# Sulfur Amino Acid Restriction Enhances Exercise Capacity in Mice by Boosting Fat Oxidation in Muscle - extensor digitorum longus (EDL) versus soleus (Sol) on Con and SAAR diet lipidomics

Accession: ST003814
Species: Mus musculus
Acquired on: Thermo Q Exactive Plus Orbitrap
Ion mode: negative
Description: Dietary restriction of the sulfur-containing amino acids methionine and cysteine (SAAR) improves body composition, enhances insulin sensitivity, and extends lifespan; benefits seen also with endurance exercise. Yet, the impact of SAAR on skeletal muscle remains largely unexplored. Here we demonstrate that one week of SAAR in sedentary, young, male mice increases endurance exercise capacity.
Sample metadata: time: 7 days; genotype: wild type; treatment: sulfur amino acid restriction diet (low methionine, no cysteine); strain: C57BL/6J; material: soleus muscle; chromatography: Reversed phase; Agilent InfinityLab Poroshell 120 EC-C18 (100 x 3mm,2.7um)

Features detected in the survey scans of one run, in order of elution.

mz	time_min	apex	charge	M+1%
488.360	13.96	4.5e5	-	-
502.375	13.96	4.4e5	-	-
778.537	13.96	4.4e5	-	-
495.364	13.96	4.3e5	-	-
922.578	13.96	4.1e5	1	53
597.328	13.96	3.9e5	1	60
341.109	13.96	3.4e5	-	-
824.626	13.96	3.3e5	-	-
699.749	13.96	3.3e5	-	-
717.569	13.96	3.2e5	-	-
497.359	13.96	2.9e5	-	-
663.595	13.96	2.8e5	-	-
481.463	13.96	2.7e5	-	-
312.172	13.96	2.6e5	-	-
593.551	13.96	2.5e5	-	-
496.363	13.96	2.3e5	-	-
671.584	13.96	2.2e5	-	-
340.203	13.96	2.2e5	-	-
703.623	13.96	1.8e5	-	-
493.462	13.96	1.8e5	-	-
621.547	13.96	1.8e5	-	-
245.103	13.96	1.7e5	-	-
944.636	13.96	1.6e5	-	-
271.119	13.96	1.6e5	-	-
213.149	13.96	1.5e5	-	-
733.673	13.96	1.5e5	-	-
782.570	13.96	1.5e5	-	-
567.499	13.96	1.4e5	-	-
652.596	13.96	1.3e5	-	-
813.596	13.99	1.0e6	-	-
745.530	13.99	9.4e5	-	-
718.574	13.99	8.6e5	-	-
577.556	13.99	7.1e5	1	44
615.441	13.99	5.7e5	1	56
814.332	13.99	4.8e5	1	40
876.577	13.99	4.2e5	1	50
844.550	13.99	3.6e5	-	-
767.542	13.99	3.5e5	-	-
893.563	13.99	3.5e5	-	-
309.173	13.99	3.1e5	-	-
